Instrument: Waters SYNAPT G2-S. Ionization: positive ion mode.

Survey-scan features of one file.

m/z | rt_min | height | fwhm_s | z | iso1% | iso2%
233.0823 | 0.14 | 1.4e3 | 7 | - | - | -
384.2354 | 0.17 | 6.0e2 | 6 | - | - | -
166.9590 | 0.21 | 4.6e2 | 6 | - | - | -
783.8411 | 0.23 | 6.4e2 | 10 | - | - | -
251.2368 | 0.24 | 5.2e2 | 7 | - | - | -
196.1556 | 0.26 | 6.7e2 | 10 | - | - | -
264.0253 | 0.26 | 6.1e2 | 9 | - | - | -
295.8941 | 0.31 | 2.4e3 | 8 | - | - | -
238.8962 | 0.31 | 1.4e3 | 7 | - | - | -
178.9910 | 0.31 | 1.2e3 | 5 | - | - | -
302.8594 | 0.31 | 1.1e3 | 5 | - | - | -
137.9643 | 0.33 | 1.5e4 | 8 | - | - | -
307.0960 | 0.33 | 1.4e4 | 7 | 1 | 24 | -
226.8723 | 0.33 | 1.3e4 | 7 | 1 | 21 | 11
225.8654 | 0.33 | 1.3e4 | 7 | - | - | -
441.8010 | 0.33 | 1.2e4 | 6 | 1 | 43 | 17
254.8678 | 0.33 | 1.1e4 | 8 | - | - | -
399.1219 | 0.33 | 9.5e3 | 8 | 1 | 31 | -
441.2968 | 0.33 | 8.6e3 | 9 | 1 | 30 | -
180.8680 | 0.33 | 8.4e3 | 7 | - | - | -
109.9694 | 0.33 | 6.1e3 | 9 | - | - | -
93.9746 | 0.33 | 5.9e3 | 8 | - | - | -
108.9616 | 0.33 | 5.8e3 | 7 | - | - | -
398.8427 | 0.33 | 5.6e3 | 7 | 1 | 39 | -
427.1168 | 0.33 | 5.2e3 | 8 | 1 | 41 | -
267.8988 | 0.33 | 5.1e3 | 7 | - | - | -
272.8788 | 0.33 | 5.1e3 | 7 | - | - | -
482.8274 | 0.33 | 5.0e3 | 6 | 1 | 46 | -
457.2709 | 0.33 | 4.7e3 | 8 | - | - | -
125.9644 | 0.33 | 4.2e3 | 8 | - | - | -
221.8941 | 0.33 | 3.9e3 | 8 | - | - | -
385.8115 | 0.33 | 3.8e3 | 7 | 1 | 42 | -
96.9378 | 0.33 | 3.8e3 | 8 | - | - | -
426.8378 | 0.33 | 3.6e3 | 7 | 1 | 43 | -
255.8682 | 0.33 | 3.3e3 | 8 | - | - | -
266.8916 | 0.33 | 3.2e3 | 7 | - | - | -
84.9378 | 0.33 | 3.2e3 | 8 | - | - | -
291.1009 | 0.33 | 3.2e3 | 7 | - | - | -
182.9618 | 0.33 | 3.0e3 | 8 | - | - | -
229.8929 | 0.33 | 2.8e3 | 7 | - | - | -
138.9639 | 0.33 | 2.7e3 | 13 | - | - | -
92.9666 | 0.33 | 2.7e3 | 8 | - | - | -
301.8615 | 0.33 | 2.6e3 | 8 | - | - | -
339.8040 | 0.33 | 2.6e3 | 7 | - | - | -
137.8861 | 0.33 | 2.5e3 | 8 | - | - | -
197.8704 | 0.33 | 2.4e3 | 8 | - | - | -
138.9719 | 0.33 | 2.4e3 | 7 | - | - | -
215.0699 | 0.33 | 2.3e3 | 7 | - | - | -
141.9355 | 0.33 | 2.3e3 | 7 | - | - | -
326.7973 | 0.33 | 2.3e3 | 5 | - | - | -
197.8926 | 0.33 | 2.3e3 | 7 | - | - | -
313.9053 | 0.33 | 2.2e3 | 6 | - | - | -
181.8685 | 0.33 | 2.1e3 | 6 | - | - | -
338.7986 | 0.33 | 2.0e3 | 7 | - | - | -
71.9405 | 0.33 | 2.0e3 | 8 | - | - | -
213.0545 | 0.33 | 1.9e3 | 6 | - | - | -
310.8039 | 0.33 | 1.9e3 | 7 | - | - | -
135.8704 | 0.33 | 1.8e3 | 7 | - | - | -
439.8069 | 0.33 | 1.8e3 | 5 | - | - | -
207.9005 | 0.33 | 1.8e3 | 8 | - | - | -
454.8320 | 0.33 | 1.7e3 | 6 | - | - | -
164.9043 | 0.33 | 1.7e3 | 7 | - | - | -
121.0286 | 0.33 | 1.6e3 | 11 | - | - | -
210.8786 | 0.33 | 1.6e3 | 6 | - | - | -
277.8366 | 0.33 | 1.5e3 | 7 | - | - | -
439.8684 | 0.33 | 1.5e3 | 5 | - | - | -
224.8785 | 0.33 | 1.5e3 | 5 | - | - | -
252.8734 | 0.33 | 1.4e3 | 5 | - | - | -
191.9178 | 0.33 | 1.4e3 | 7 | - | - | -
205.9303 | 0.33 | 1.4e3 | 7 | - | - | -
231.0662 | 0.33 | 1.4e3 | 11 | - | - | -
272.8579 | 0.33 | 1.3e3 | 7 | - | - | -
260.8338 | 0.33 | 1.3e3 | 7 | - | - | -
334.8278 | 0.33 | 1.3e3 | 6 | - | - | -
460.7973 | 0.33 | 1.2e3 | 7 | - | - | -
246.8621 | 0.36 | 1.4e4 | 6 | 1 | 11 | 15
98.9615 | 0.36 | 8.5e3 | 10 | - | - | -
230.8900 | 0.36 | 8.0e3 | 8 | - | - | -
383.1273 | 0.36 | 6.8e3 | 8 | 1 | 27 | -
245.8655 | 0.36 | 6.7e3 | 7 | - | - | -
139.9881 | 0.36 | 4.6e3 | 10 | - | - | -
213.8651 | 0.36 | 4.3e3 | 6 | - | - | -
202.8722 | 0.36 | 4.3e3 | 6 | - | - | -
112.9671 | 0.36 | 4.2e3 | 8 | - | - | -
172.8621 | 0.36 | 3.9e3 | 7 | - | - | -
141.9588 | 0.36 | 3.7e3 | 8 | - | - | -
218.8673 | 0.36 | 2.9e3 | 8 | - | - | -
208.9123 | 0.36 | 2.9e3 | 7 | - | - | -
111.9686 | 0.36 | 2.8e3 | 8 | - | - | -
244.8672 | 0.36 | 2.8e3 | 7 | - | - | -
318.7924 | 0.36 | 2.6e3 | 6 | - | - | -
186.8998 | 0.36 | 2.6e3 | 9 | - | - | -
156.8896 | 0.36 | 2.5e3 | 10 | - | - | -
164.8730 | 0.36 | 2.3e3 | 8 | - | - | -
411.1216 | 0.36 | 2.2e3 | 7 | - | - | -
455.3123 | 0.36 | 2.2e3 | 9 | - | - | -
96.9720 | 0.36 | 2.1e3 | 8 | - | - | -
278.8343 | 0.36 | 2.1e3 | 9 | - | - | -
213.8885 | 0.36 | 2.1e3 | 7 | - | - | -
220.8636 | 0.36 | 2.1e3 | 7 | - | - | -
201.8751 | 0.36 | 2.0e3 | 5 | - | - | -
357.8167 | 0.36 | 1.9e3 | 6 | - | - | -
254.8918 | 0.36 | 1.8e3 | 7 | - | - | -
300.8730 | 0.36 | 1.8e3 | 9 | - | - | -
217.8597 | 0.36 | 1.7e3 | 9 | - | - | -
184.8622 | 0.36 | 1.6e3 | 6 | - | - | -
413.8062 | 0.36 | 1.5e3 | 5 | - | - | -
255.8546 | 0.36 | 1.5e3 | 7 | - | - | -
238.8825 | 0.36 | 1.4e3 | 7 | - | - | -
198.8948 | 0.36 | 1.4e3 | 5 | - | - | -
202.8949 | 0.36 | 1.3e3 | 10 | - | - | -
298.8027 | 0.36 | 1.2e3 | 5 | - | - | -
81.9377 | 0.36 | 1.2e3 | 7 | - | - | -
355.0693 | 0.36 | 1.2e3 | 12 | - | - | -
223.8706 | 0.36 | 1.2e3 | 7 | - | - | -
68.9429 | 0.36 | 1.2e3 | 7 | - | - | -
222.8945 | 0.36 | 1.2e3 | 5 | - | - | -
154.9902 | 0.36 | 1.1e3 | 13 | - | - | -
471.2866 | 0.36 | 1.1e3 | 7 | - | - | -
293.8001 | 0.36 | 9.7e2 | 6 | - | - | -
275.1087 | 0.36 | 9.3e2 | 13 | - | - | -
116.9757 | 0.36 | 8.7e2 | 25 | - | - | -
265.1545 | 0.38 | 6.2e4 | 7 | 1 | 16 | 2
113.9639 | 0.38 | 3.8e4 | 9 | 1 | 7 | 7
72.9373 | 0.38 | 1.3e4 | 9 | - | - | -
453.3430 | 0.38 | 1.1e4 | 7 | 1 | 29 | -
288.2895 | 0.38 | 9.8e3 | 7 | 1 | 21 | -
352.1928 | 0.38 | 9.5e3 | 7 | 1 | 30 | 18
106.0290 | 0.38 | 9.2e3 | 7 | - | - | -
97.9690 | 0.38 | 9.2e3 | 7 | - | - | -
124.0395 | 0.38 | 7.0e3 | 7 | - | - | -
415.2109 | 0.38 | 6.7e3 | 7 | 1 | 31 | -
122.9644 | 0.38 | 6.3e3 | 10 | - | - | -
316.3205 | 0.38 | 5.1e3 | 7 | - | - | -
303.1102 | 0.38 | 5.1e3 | 7 | - | - | -
191.9409 | 0.38 | 4.4e3 | 11 | - | - | -
143.1065 | 0.38 | 3.9e3 | 7 | - | - | -
100.9570 | 0.38 | 3.7e3 | 8 | - | - | -
119.0859 | 0.38 | 3.5e3 | 9 | - | - | -
240.8869 | 0.38 | 3.4e3 | 7 | - | - | -
338.2007 | 0.38 | 3.4e3 | 6 | - | - | -
256.8542 | 0.38 | 3.1e3 | 6 | - | - | -
131.9300 | 0.38 | 3.0e3 | 7 | - | - | -
137.9876 | 0.38 | 3.0e3 | 10 | - | - | -
342.2378 | 0.38 | 2.6e3 | 7 | - | - | -
115.0755 | 0.38 | 2.6e3 | 5 | - | - | -
141.9834 | 0.38 | 2.6e3 | 9 | - | - | -
312.3255 | 0.38 | 2.5e3 | 9 | - | - | -
462.2535 | 0.38 | 2.4e3 | 8 | - | - | -
310.1694 | 0.38 | 2.3e3 | 6 | - | - | -
393.1957 | 0.38 | 2.2e3 | 4 | - | - | -
360.3230 | 0.38 | 2.2e3 | 7 | - | - | -
327.0763 | 0.38 | 2.2e3 | 10 | - | - | -
254.8553 | 0.38 | 2.1e3 | 6 | - | - | -
469.1562 | 0.38 | 2.1e3 | 9 | - | - | -
95.9533 | 0.38 | 1.9e3 | 9 | - | - | -
193.9299 | 0.38 | 1.7e3 | 11 | - | - | -
282.2785 | 0.38 | 1.7e3 | 7 | - | - | -
105.0450 | 0.38 | 1.7e3 | 5 | - | - | -
368.4244 | 0.38 | 1.7e3 | 6 | - | - | -
337.2021 | 0.38 | 1.6e3 | 6 | - | - | -
316.9288 | 0.38 | 1.6e3 | 6 | - | - | -
201.1025 | 0.38 | 1.5e3 | 4 | - | - | -
123.0555 | 0.38 | 1.5e3 | 12 | - | - | -
340.2582 | 0.38 | 1.5e3 | 6 | - | - | -
133.9276 | 0.38 | 1.4e3 | 8 | - | - | -
171.8653 | 0.38 | 1.4e3 | 5 | - | - | -
188.9052 | 0.38 | 1.3e3 | 6 | - | - | -
173.9305 | 0.38 | 1.1e3 | 11 | - | - | -
566.4280 | 0.38 | 1.1e3 | 6 | - | - | -
173.8691 | 0.38 | 1.1e3 | 5 | - | - | -
520.1460 | 0.38 | 8.7e2 | 18 | - | - | -
219.1127 | 0.40 | 6.8e4 | 7 | 1 | 14 | -
287.1363 | 0.40 | 4.0e4 | 7 | 1 | 17 | -
339.1978 | 0.40 | 1.8e4 | 7 | 1 | 22 | 9
380.2241 | 0.40 | 1.8e4 | 7 | 1 | 27 | 13
299.2940 | 0.40 | 1.3e4 | 5 | 1 | 24 | -
311.1663 | 0.40 | 9.9e3 | 7 | 1 | 22 | -
475.3244 | 0.40 | 8.8e3 | 8 | 1 | 30 | -
453.1666 | 0.40 | 7.5e3 | 8 | 1 | 28 | -
341.3049 | 0.40 | 7.3e3 | 8 | 1 | 29 | -
437.1926 | 0.40 | 6.6e3 | 8 | 1 | 29 | -
96.9612 | 0.40 | 6.2e3 | 11 | - | - | -
295.1942 | 0.40 | 6.1e3 | 9 | 1 | 18 | -
271.2629 | 0.40 | 5.8e3 | 7 | - | - | -
244.2635 | 0.40 | 4.4e3 | 7 | - | - | -
313.2734 | 0.40 | 4.2e3 | 8 | 1 | 25 | -
370.2690 | 0.40 | 4.0e3 | 8 | - | - | -
130.9584 | 0.40 | 3.7e3 | 9 | - | - | -
337.1817 | 0.40 | 3.1e3 | 7 | - | - | -
701.4923 | 0.40 | 3.1e3 | 8 | 1 | 56 | -
351.1957 | 0.40 | 3.1e3 | 6 | - | - | -
379.7028 | 0.40 | 2.7e3 | 6 | 2 | 65 | -
124.9647 | 0.40 | 2.2e3 | 12 | - | - | -
132.9554 | 0.40 | 2.2e3 | 9 | - | - | -
249.1568 | 0.40 | 2.2e3 | 5 | - | - | -
134.9540 | 0.40 | 2.2e3 | 7 | - | - | -
284.2947 | 0.40 | 2.2e3 | 9 | - | - | -
388.2173 | 0.40 | 2.1e3 | 5 | - | - | -
421.2515 | 0.40 | 2.1e3 | 5 | - | - | -
